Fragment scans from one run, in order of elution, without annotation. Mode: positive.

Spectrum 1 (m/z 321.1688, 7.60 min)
strong (>30%): 321.167 303.158
medium (5-30%): 257.153 275.164 285.148 303.195 243.138 261.148 159.117 119.085 285.184 107.085 95.085 133.101

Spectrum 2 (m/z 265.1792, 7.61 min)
strong (>30%): 265.179 247.169 205.158 159.117 247.133 145.101 219.174 205.122
medium (5-30%): 219.138 107.085 201.127 191.106 201.163 135.080

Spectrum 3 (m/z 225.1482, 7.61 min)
strong (>30%): 207.138 107.085 149.096 121.101 151.075 189.127 225.148 147.117
medium (5-30%): 165.127 109.101 161.132 207.102 125.096 119.085

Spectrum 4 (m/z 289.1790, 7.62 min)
strong (>30%): 289.179 271.169 231.137 213.127
medium (5-30%): 187.111 159.116 185.132 271.133 229.158 109.065 145.101 171.117 243.174 243.137

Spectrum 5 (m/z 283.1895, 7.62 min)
strong (>30%): 265.179 247.169 219.174 205.158
medium (5-30%): 145.101 159.117 121.101 107.085 93.070 205.123 191.106 95.085 119.085 149.096

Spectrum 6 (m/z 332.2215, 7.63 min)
strong (>30%): 296.200
medium (5-30%): 96.081 105.070 145.101 157.101 246.148 202.126 93.070 131.085 91.054 81.070 119.085 79.054 143.085

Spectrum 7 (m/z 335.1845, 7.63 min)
strong (>30%): 335.183 317.174 271.169 289.179 119.085 299.163 157.101 135.080 159.117
medium (5-30%): 107.085 133.101 93.070 187.111 95.085

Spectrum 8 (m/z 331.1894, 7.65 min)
strong (>30%): 331.188
medium (5-30%): 313.179 285.184 95.085 313.142 271.169 229.122 295.169 285.148 121.101 119.085 177.089 183.116 267.173

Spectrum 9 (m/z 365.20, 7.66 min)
strong (>30%): 347.184 301.179 329.174 283.168 107.085 157.101 121.101 171.116 319.189 95.085 119.085 133.101 217.122 81.070

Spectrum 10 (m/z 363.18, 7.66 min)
strong (>30%): 363.178 345.169 299.164 327.158 317.174
medium (5-30%): 107.085 109.065 95.086 157.101 281.153 133.101 285.148 81.070 327.195

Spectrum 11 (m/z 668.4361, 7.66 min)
strong (>30%): 668.438
medium (5-30%): 88.039 650.424 121.101 298.201 107.086 155.107 280.192 111.080 175.148 133.102 119.086
weak (<5%): 81.070 93.070

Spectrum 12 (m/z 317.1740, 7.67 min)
strong (>30%): 317.174
medium (5-30%): 299.164 215.143 271.169 197.132 219.102 157.101 257.153 299.200 267.137 285.148 119.085 171.117 131.085

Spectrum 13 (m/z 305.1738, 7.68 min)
strong (>30%): 305.174 287.164
medium (5-30%): 245.153 259.168 159.117 145.101 269.153 241.159 227.143 161.096 247.132 171.117 107.085 157.101

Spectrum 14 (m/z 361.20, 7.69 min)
strong (>30%): 361.200 343.190 343.152
medium (5-30%): 109.065 297.185 133.101 145.101 107.085 325.179 105.070 269.153 297.148 121.101 119.085

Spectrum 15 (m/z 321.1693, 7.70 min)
strong (>30%): 321.168 303.158 285.148 257.153 275.164 243.138 261.148
medium (5-30%): 302.210 107.085 215.143 302.713 133.101 145.101 157.101

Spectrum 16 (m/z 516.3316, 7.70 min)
strong (>30%): 516.332 498.321
medium (5-30%): 266.175 416.280
weak (<5%): 438.302 135.080 264.160 149.096 162.128 480.316 93.070 98.096 304.228 107.085

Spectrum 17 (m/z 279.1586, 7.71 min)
strong (>30%): 279.157 261.148 149.023 233.153
medium (5-30%): 219.137 173.133 107.085 215.143 159.117 145.101 133.101 201.127 121.101 243.137

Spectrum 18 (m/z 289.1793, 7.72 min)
strong (>30%): 289.179 271.169
medium (5-30%): 229.158 159.117 243.175 187.112 119.085 213.127 145.101 231.137 173.096 133.101 107.085 171.117

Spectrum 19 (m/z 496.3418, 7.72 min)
strong (>30%): 496.342 182.154
medium (5-30%): 222.185 195.162 354.278 208.169 369.303 368.295 180.138 236.201 262.217
weak (<5%): 154.123 178.159 194.153

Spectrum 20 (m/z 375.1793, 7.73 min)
strong (>30%): 375.178
medium (5-30%): 357.168 107.085 311.164 357.204 145.101 119.085 159.117 283.169 339.159 173.096 329.173 157.101 133.101

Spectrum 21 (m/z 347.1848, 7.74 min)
strong (>30%): 347.184 329.174 283.169
medium (5-30%): 311.163 301.179 135.080 269.153 171.116 149.096 119.085 95.086 93.070 157.101 145.101

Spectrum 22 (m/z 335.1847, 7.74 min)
strong (>30%): 335.184 317.174 271.169 299.164 119.085
medium (5-30%): 145.101 107.085 289.179 95.086 159.117 173.133 161.096 133.101 171.117

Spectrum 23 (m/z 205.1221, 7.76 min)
strong (>30%): 205.122
medium (5-30%): 85.028 163.112 119.085 121.101 145.101 159.117
weak (<5%): 107.085 147.080 93.070 187.112 105.070 175.112 131.085

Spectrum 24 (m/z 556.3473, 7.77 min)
strong (>30%): 556.350 538.337
medium (5-30%): 230.139 95.086 107.085 212.128 121.101 109.102 165.092 109.065 119.086 93.070 464.338 133.101

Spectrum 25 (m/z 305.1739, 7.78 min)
strong (>30%): 305.174 287.164
medium (5-30%): 245.154 259.169 227.143 269.153 241.159 159.117 296.192 217.158 173.132 121.101 161.096 119.086

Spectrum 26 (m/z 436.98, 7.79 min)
strong (>30%): 144.987
medium (5-30%): 113.060 180.964 146.976 96.960 325.006
weak (<5%): 109.011 110.018 186.997 101.015 93.070

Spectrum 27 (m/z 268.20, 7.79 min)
strong (>30%): 86.035 142.097
medium (5-30%): 212.139
weak (<5%): 259.174 186.160 99.117 233.153 222.149 227.104

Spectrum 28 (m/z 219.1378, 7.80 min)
strong (>30%): 219.138 173.132 145.101
medium (5-30%): 131.085 159.117 201.127 159.081 201.091 119.085 173.096 177.127 191.143 105.070 161.096

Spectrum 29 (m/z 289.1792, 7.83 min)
strong (>30%): 151.075 289.179 109.065 271.169
medium (5-30%): 109.101 187.112 229.158 95.049 243.137 271.133 171.117 231.138 159.117 145.101

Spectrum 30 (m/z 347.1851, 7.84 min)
strong (>30%): 347.184 329.174 301.179
medium (5-30%): 283.169 311.163 157.101 145.101 107.085 119.085 159.117 329.211 227.107 151.112 159.081

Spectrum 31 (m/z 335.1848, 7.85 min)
strong (>30%): 335.184 317.174 271.169 289.179 299.164
medium (5-30%): 317.137 95.085 119.085 107.086 145.101 173.132 317.236 157.102 133.101

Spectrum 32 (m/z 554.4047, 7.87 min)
strong (>30%): 554.406
medium (5-30%): 536.395 518.383 312.217 156.102 444.348 462.360 95.086 238.181 500.375 294.206 107.085 480.369 133.101

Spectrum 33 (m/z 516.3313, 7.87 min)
strong (>30%): 516.332 498.321 266.174
medium (5-30%): 416.281
weak (<5%): 135.080 438.299 480.312 107.085 162.128 109.065 177.091 304.227 149.096 105.070

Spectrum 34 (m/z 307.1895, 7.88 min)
strong (>30%): 307.189 289.179
medium (5-30%): 95.085 109.065 271.168 119.085 261.147 135.080 231.137 107.085 289.143 105.070 109.101 187.111

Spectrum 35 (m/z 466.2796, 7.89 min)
strong (>30%): 448.269 466.281
medium (5-30%): 102.055 234.149 84.044 124.076 142.086 222.149
weak (<5%): 125.060 85.065 119.086 301.179 430.258 81.070

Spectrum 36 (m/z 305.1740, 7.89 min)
strong (>30%): 305.174 287.164 245.154
medium (5-30%): 259.168 157.101 145.101 159.117 269.153 241.159 107.085 227.143 187.112 203.143 171.117

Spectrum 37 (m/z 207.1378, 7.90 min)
strong (>30%): 85.028 123.117 207.138
medium (5-30%): 147.117 189.127 119.085 133.101 165.127 189.091 147.080 161.132 149.096 105.070 107.085

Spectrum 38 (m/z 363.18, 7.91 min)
strong (>30%): 363.178 345.170 299.164 317.174 327.158
medium (5-30%): 157.101 271.169 327.195 145.101 109.101 345.206 93.070 133.101 119.085

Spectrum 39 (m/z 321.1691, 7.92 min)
strong (>30%): 321.168 303.158 257.153 275.164 285.148
medium (5-30%): 303.195 261.148 119.085 159.117 107.085 215.143 243.138 302.712 95.085

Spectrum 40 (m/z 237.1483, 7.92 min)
strong (>30%): 219.138 191.143 237.148 115.075 177.091 105.034 97.065 163.075 173.133
medium (5-30%): 133.101 121.101 107.085 159.117 177.127

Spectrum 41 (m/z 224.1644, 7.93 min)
strong (>30%): 224.164 206.154
medium (5-30%): 164.107 178.122
weak (<5%): 152.107 163.099 150.091 136.076 124.076 148.075 180.138

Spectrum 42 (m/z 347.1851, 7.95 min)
strong (>30%): 347.184 329.174
medium (5-30%): 283.168 291.122 301.179 311.164 107.085 145.101 157.101 171.116 93.070 287.164 205.122 105.070

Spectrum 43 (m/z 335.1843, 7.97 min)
strong (>30%): 335.183
medium (5-30%): 317.175 317.211 271.169 289.179 159.117 119.086 299.164 95.085 121.101 107.085 243.138 109.101 171.117

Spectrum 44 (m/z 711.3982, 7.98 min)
strong (>30%): 156.102
medium (5-30%): 711.402 675.425
weak (<5%): 657.405 613.420 110.097 111.080 595.409 93.069

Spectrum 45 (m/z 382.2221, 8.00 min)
strong (>30%): 347.185 365.196
medium (5-30%): 301.179 319.190 273.184 291.195 283.169 195.138 147.117 329.174 255.174 217.122 139.075 125.060

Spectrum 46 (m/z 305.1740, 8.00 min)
strong (>30%): 305.174 287.164
medium (5-30%): 259.169 247.132 241.159 245.154 159.117 269.153 227.144 109.065 119.086 145.101 133.101 173.132

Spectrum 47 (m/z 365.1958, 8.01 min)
strong (>30%): 347.185 301.179 273.184 365.195 291.195 147.116 319.190 329.174
medium (5-30%): 283.168 139.075 217.122 125.060 107.085 255.174

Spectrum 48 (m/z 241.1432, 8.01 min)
strong (>30%): 121.101 135.117 241.143 205.122 163.112 223.132 181.122 125.096 107.085
medium (5-30%): 177.127 145.101 165.091 123.080 119.085

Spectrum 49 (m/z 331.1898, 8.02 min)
strong (>30%): 331.189
medium (5-30%): 313.179 285.185 295.169 313.143 105.070 271.169 107.085 159.117 133.101 157.100 177.089 147.080 111.044

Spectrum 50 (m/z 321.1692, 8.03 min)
strong (>30%): 321.168 303.158 257.153 285.148 107.086 275.164
medium (5-30%): 261.149 303.195 285.185 133.101 187.112 95.085 243.138 159.116

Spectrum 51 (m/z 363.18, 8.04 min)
strong (>30%): 345.170 363.178 289.107 327.158 303.158
medium (5-30%): 299.164 317.175 243.101 285.148 107.085 121.101 119.086 345.206 245.081

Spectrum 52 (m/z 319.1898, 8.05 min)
strong (>30%): 319.190 301.179 273.185 283.169 171.117
medium (5-30%): 159.116 119.085 149.059 133.101 301.143 255.173 145.101 273.148 105.070

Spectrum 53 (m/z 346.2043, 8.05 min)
strong (>30%): 176.074 194.084 346.205 298.201 158.063 110.060
medium (5-30%): 328.194 128.070 159.047
weak (<5%): 135.117 129.054 280.190 93.070 107.085

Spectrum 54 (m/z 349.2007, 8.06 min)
strong (>30%): 349.200 331.190 313.179
medium (5-30%): 285.184 331.153 151.075 135.080 109.065 81.070 107.085 159.117 119.085 303.198 95.085

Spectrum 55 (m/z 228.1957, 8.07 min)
strong (>30%): 95.085 175.148 109.101 81.070 83.086
medium (5-30%): 97.101 193.159 133.101 119.085 147.117 228.196 93.070 111.080 151.148

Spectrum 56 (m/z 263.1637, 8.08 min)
strong (>30%): 263.164
medium (5-30%): 245.153 203.143 147.080 161.096 189.091 119.086 159.117 133.101 207.102 245.116 203.106 185.132 157.101

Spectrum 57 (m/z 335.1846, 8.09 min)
strong (>30%): 335.184 317.174 271.169 119.085 299.164 159.117 133.101 95.086
medium (5-30%): 157.101 107.085 121.101 317.212 171.117 289.180

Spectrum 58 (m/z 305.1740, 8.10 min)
strong (>30%): 305.173 287.164
medium (5-30%): 259.169 245.153 269.153 109.065 119.085 159.117 107.085 133.101 185.132 287.200 151.075 157.101

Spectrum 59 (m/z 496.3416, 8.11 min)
strong (>30%): 496.342 182.154
medium (5-30%): 222.185 195.162 369.303 354.279 208.170 154.123 180.138 368.295 478.331 262.216 236.201
weak (<5%): 127.099

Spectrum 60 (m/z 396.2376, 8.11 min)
strong (>30%): 83.049 165.091 179.143
medium (5-30%): 95.049 95.085 139.112 123.080 107.085 163.112 121.101 396.239 360.218 140.107 378.228

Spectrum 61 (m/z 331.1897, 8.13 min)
strong (>30%): 331.189 313.179
medium (5-30%): 285.185 107.085 295.169 177.090 267.174 271.169 229.122 157.101 133.101 183.117 197.133 225.127

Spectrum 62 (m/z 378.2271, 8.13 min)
strong (>30%): 165.091 95.049 107.085 163.112 95.085 139.112
medium (5-30%): 121.101 378.232 360.219 123.080 137.096 93.070 343.191 140.107

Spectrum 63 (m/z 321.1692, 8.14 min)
strong (>30%): 321.168 303.158 261.147 275.164 285.148 303.195 257.154
medium (5-30%): 243.138 285.184 173.132 105.070 95.085 121.101 215.143

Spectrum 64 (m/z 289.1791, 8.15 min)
strong (>30%): 289.179 271.169
medium (5-30%): 243.174 189.091 271.133 229.158 243.138 187.112 145.101 231.137 159.117 253.158 171.117 183.117

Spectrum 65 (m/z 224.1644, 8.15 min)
strong (>30%): 224.164 206.154
medium (5-30%): 164.107 138.091 178.122
weak (<5%): 152.107 163.099 150.091 110.060 136.076 180.138

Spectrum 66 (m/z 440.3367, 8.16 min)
strong (>30%): 440.337
medium (5-30%): 142.086 366.300 137.096 107.085 81.070 348.290 95.085 109.101 93.070 121.101 422.326 405.189 145.101

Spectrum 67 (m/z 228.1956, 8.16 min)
strong (>30%): 95.085 175.148 109.101 81.070 83.086
medium (5-30%): 97.101 193.158 133.101 119.085 147.117 93.070 228.195 111.080 151.148

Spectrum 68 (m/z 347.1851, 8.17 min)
strong (>30%): 347.184 329.174 301.179
medium (5-30%): 283.169 311.163 107.086 269.153 287.164 145.101 119.086 133.101 187.112 329.211 175.111

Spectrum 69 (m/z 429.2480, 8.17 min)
strong (>30%): 237.112 209.117
medium (5-30%): 293.174 411.238 181.049 191.106 355.175 153.054 219.101
weak (<5%): 83.049 111.044 265.179 163.039

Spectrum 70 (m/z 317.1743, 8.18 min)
strong (>30%): 317.173 299.164 271.169
medium (5-30%): 257.154 161.096 157.101 119.086 171.117 299.199 93.070 281.153 133.101 253.158 211.148

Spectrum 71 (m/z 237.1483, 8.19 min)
strong (>30%): 219.138 191.143 237.148 179.107
medium (5-30%): 107.085 195.138 177.091 173.132 121.101 159.117 177.127 149.132 201.127 109.101

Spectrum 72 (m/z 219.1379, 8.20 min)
strong (>30%): 219.138 191.143 173.132 201.127 159.117
medium (5-30%): 145.101 109.101 131.085 177.091 121.101 159.080 107.086 105.070 135.081

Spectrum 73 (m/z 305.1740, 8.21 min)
strong (>30%): 305.173 287.164
medium (5-30%): 259.169 245.153 203.106 159.117 269.153 119.086 107.085 247.133 241.159 145.101 109.065 227.142

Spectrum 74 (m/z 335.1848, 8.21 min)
strong (>30%): 335.184 317.174 271.169
medium (5-30%): 107.086 303.158 119.085 289.180 299.163 159.117 157.101 151.075 145.101 133.101 95.085

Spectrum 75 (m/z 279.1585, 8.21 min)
strong (>30%): 261.148 279.158 233.153 149.023 215.143 97.065 133.101 219.137 145.101 173.133 187.148 121.101 119.085 107.085

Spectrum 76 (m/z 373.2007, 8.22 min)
strong (>30%): 373.200
medium (5-30%): 355.189 157.101 107.086 93.070 109.065 81.070 309.184 119.086 327.196 355.227 121.101 95.085 195.117

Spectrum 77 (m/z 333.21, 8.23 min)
strong (>30%): 333.205 85.065 315.158 315.195 145.101 269.154 297.184 133.101 107.085 287.164 159.117 121.101 119.086 95.085

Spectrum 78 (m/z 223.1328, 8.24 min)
strong (>30%): 223.132 107.085 163.112 181.122 125.096 205.122 121.101
medium (5-30%): 159.117 95.086 135.117 149.060 145.101 177.127 83.086

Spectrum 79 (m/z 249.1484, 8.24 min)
strong (>30%): 249.148 231.138 203.143 189.127 95.049 119.086 145.101
medium (5-30%): 175.075 185.132 157.101 147.080 147.116 161.096 133.101

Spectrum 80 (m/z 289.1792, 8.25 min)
strong (>30%): 271.169 289.179
medium (5-30%): 151.075 243.174 229.158 145.101 213.127 173.096 133.101 185.132 159.117 187.112 119.085 157.101

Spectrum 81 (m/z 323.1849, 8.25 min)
strong (>30%): 305.174 323.185 259.170 287.163 245.152 159.117 119.086 261.185 145.101 173.132 133.101 95.086 277.178 107.085

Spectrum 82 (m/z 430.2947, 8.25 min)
strong (>30%): 430.295 96.081 112.076
medium (5-30%): 109.065 95.049 107.085 93.070 81.034 121.065 109.101 119.085 121.101 124.076 126.091

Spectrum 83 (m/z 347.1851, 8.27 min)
strong (>30%): 347.184 329.174
medium (5-30%): 283.169 301.179 311.163 107.085 287.164 119.085 145.101 173.132 157.101 109.101 269.154 133.101

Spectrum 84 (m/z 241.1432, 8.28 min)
strong (>30%): 121.101 135.117 241.142 205.122 107.085 163.111 223.132 125.096 181.122
medium (5-30%): 109.101 177.127 95.085 119.085 223.168

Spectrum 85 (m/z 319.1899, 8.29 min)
strong (>30%): 319.189 301.179 283.168 145.101
medium (5-30%): 213.128 171.117 159.117 301.143 135.080 157.101 255.174 185.132 273.183 133.101

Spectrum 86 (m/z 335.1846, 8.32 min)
strong (>30%): 335.183 317.174 289.179 271.168 299.163 303.157 317.210 159.116 107.085
medium (5-30%): 135.080 95.085 173.132 109.101 145.101

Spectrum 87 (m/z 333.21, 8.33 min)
strong (>30%): 333.205 315.195 315.158 125.096 107.085 297.184 109.101 287.164 85.065 145.101 133.101
medium (5-30%): 119.086 95.085 81.070

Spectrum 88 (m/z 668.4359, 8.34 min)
strong (>30%): 668.436
medium (5-30%): 88.039 650.427 121.101 298.200 119.085 111.080
weak (<5%): 280.191 107.085 93.070 147.117 137.096 155.107 85.065

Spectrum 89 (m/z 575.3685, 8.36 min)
strong (>30%): 575.370
medium (5-30%): 557.359 539.345
weak (<5%): 123.080 110.097 521.339 107.086 93.070 539.276 131.086 267.133 543.270 95.050 159.117

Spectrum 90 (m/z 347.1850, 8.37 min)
strong (>30%): 347.183 329.174
medium (5-30%): 301.180 283.168 287.164 311.163 145.101 105.070 107.085 95.085 171.117 133.101 109.101 159.117

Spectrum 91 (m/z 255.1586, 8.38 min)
strong (>30%): 195.138
medium (5-30%): 109.101 139.075 151.148 149.132 167.143 255.158 137.096 95.085
weak (<5%): 125.096 135.080 191.143 111.080 193.158
